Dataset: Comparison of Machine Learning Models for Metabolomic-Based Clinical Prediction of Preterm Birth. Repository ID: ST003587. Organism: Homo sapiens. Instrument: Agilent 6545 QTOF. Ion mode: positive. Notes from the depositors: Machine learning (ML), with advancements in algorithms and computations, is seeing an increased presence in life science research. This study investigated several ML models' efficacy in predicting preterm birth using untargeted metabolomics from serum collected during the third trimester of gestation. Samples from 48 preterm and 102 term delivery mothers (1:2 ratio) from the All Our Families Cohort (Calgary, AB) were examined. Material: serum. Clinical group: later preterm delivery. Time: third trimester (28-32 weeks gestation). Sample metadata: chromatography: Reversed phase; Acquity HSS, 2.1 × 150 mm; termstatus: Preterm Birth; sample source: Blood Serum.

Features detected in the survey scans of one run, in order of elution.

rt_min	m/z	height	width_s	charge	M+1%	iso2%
14.30	70.991	3.8e2	8	-	-	-
14.37	337.103	4.3e2	29	-	-	-
14.39	413.265	6.8e2	5	-	-	-
14.40	145.985	4.5e2	86	-	-	-
14.40	306.894	4.3e2	54	-	-	-
14.42	101.071	3.8e2	2	-	-	-
14.47	393.296	8.1e2	5	-	-	-
14.48	269.208	4.2e2	82	-	-	-
14.55	299.138	5.5e2	6	-	-	-
14.55	584.260	4.7e2	5	-	-	-
14.56	629.233	4.1e2	4	-	-	-
14.64	388.210	5.3e2	16	-	-	-
14.66	394.260	3.7e2	3	-	-	-
14.68	619.489	8.9e2	6	1	34	-
14.71	102.954	6.9e2	14	-	-	-
14.72	118.086	4.3e2	12	-	-	-
14.72	115.942	4.0e2	9	-	-	-
14.72	247.877	3.9e2	9	-	-	-
14.73	75.945	7.1e2	13	-	-	-
14.73	205.968	7.5e2	11	-	-	-
14.73	246.880	5.1e2	10	-	-	-
14.74	165.991	4.8e2	10	-	-	-
14.74	59.930	4.5e2	9	-	-	-
14.74	144.962	4.2e2	19	-	-	-
14.74	101.964	2.1e3	16	-	-	-
14.74	92.503	1.5e3	9	-	-	-
14.74	162.945	1.4e3	11	-	-	-
14.75	111.020	1.6e3	11	-	-	-
14.75	204.973	5.2e2	11	-	-	-
14.75	79.997	4.5e2	8	-	-	-
14.75	99.512	4.0e2	7	-	-	-
14.75	91.008	1.9e3	10	-	-	-
14.75	142.991	1.6e3	16	-	-	-
14.75	84.945	1.4e3	16	-	-	-
14.75	138.980	1.2e3	8	-	-	-
14.75	188.978	1.2e3	16	-	-	-
14.75	92.006	1.2e3	9	-	-	-
14.75	113.947	7.8e2	13	-	-	-
14.75	116.971	5.5e2	29	-	-	-
14.75	74.938	5.1e2	15	-	-	-
14.76	141.983	1.7e3	13	-	-	-
14.76	87.936	1.2e3	14	-	-	-
14.76	57.934	9.1e2	12	-	-	-
14.76	71.990	6.6e2	7	-	-	-
14.76	97.953	3.8e2	8	-	-	-
14.76	190.977	3.5e2	9	-	-	-
14.76	128.963	1.2e3	14	-	-	-
14.76	78.999	1.2e3	8	-	-	-
14.76	112.018	7.3e2	11	-	-	-
14.76	252.972	5.8e2	25	-	-	-
14.76	163.075	4.8e2	7	-	-	-
14.76	494.810	4.2e2	10	-	-	-
14.76	423.249	3.8e2	22	-	-	-
14.76	296.293	3.5e2	10	-	-	-
14.77	117.959	1.1e3	14	-	-	-
14.77	71.492	5.2e2	8	-	-	-
14.77	86.941	4.9e2	20	-	-	-
14.77	93.503	3.6e2	6	-	-	-
14.78	116.952	1.7e3	13	-	-	-
14.78	70.495	5.5e2	9	-	-	-
14.78	125.972	6.3e2	15	-	-	-
14.79	100.075	8.0e2	7	-	-	-
14.79	83.996	4.0e2	5	-	-	-
14.81	415.210	4.0e2	11	-	-	-
14.82	317.267	6.5e2	11	-	-	-
14.82	654.429	5.3e2	12	-	-	-
14.82	299.257	4.9e2	9	-	-	-
14.83	281.247	1.4e3	10	-	-	-
14.88	876.798	4.7e2	10	-	-	-
14.90	614.534	4.8e2	10	-	-	-
14.92	653.427	1.5e3	13	-	-	-
14.92	655.424	5.9e2	13	-	-	-
14.93	620.492	4.3e2	4	-	-	-
14.99	141.958	4.0e2	5	-	-	-
15.00	380.208	3.6e2	10	-	-	-
15.01	395.219	3.7e2	12	-	-	-
15.06	441.296	5.2e2	1	-	-	-
15.06	430.912	3.9e2	20	-	-	-
15.06	881.753	4.0e2	2	-	-	-
15.10	294.938	3.5e2	17	-	-	-
15.31	143.033	3.8e2	13	-	-	-
15.60	118.122	4.1e2	46	-	-	-
15.94	143.033	3.8e2	11	-	-	-
16.12	118.122	4.0e2	16	-	-	-
16.34	118.122	4.0e2	10	-	-	-
16.46	294.937	3.9e2	7	-	-	-
16.69	143.033	4.4e2	12	-	-	-
16.80	143.033	4.3e2	10	-	-	-
17.01	430.912	3.5e2	9	-	-	-
17.12	143.033	4.3e2	16	-	-	-
17.16	925.014	3.8e2	29	-	-	-
17.52	143.033	3.9e2	16	-	-	-
17.56	118.122	4.5e2	76	-	-	-
17.75	925.014	3.5e2	38	-	-	-
17.86	430.912	3.6e2	16	-	-	-
18.32	143.033	4.4e2	29	-	-	-
18.39	118.122	4.0e2	60	-	-	-
18.74	925.014	3.5e2	8	-	-	-
18.82	118.122	3.6e2	11	-	-	-
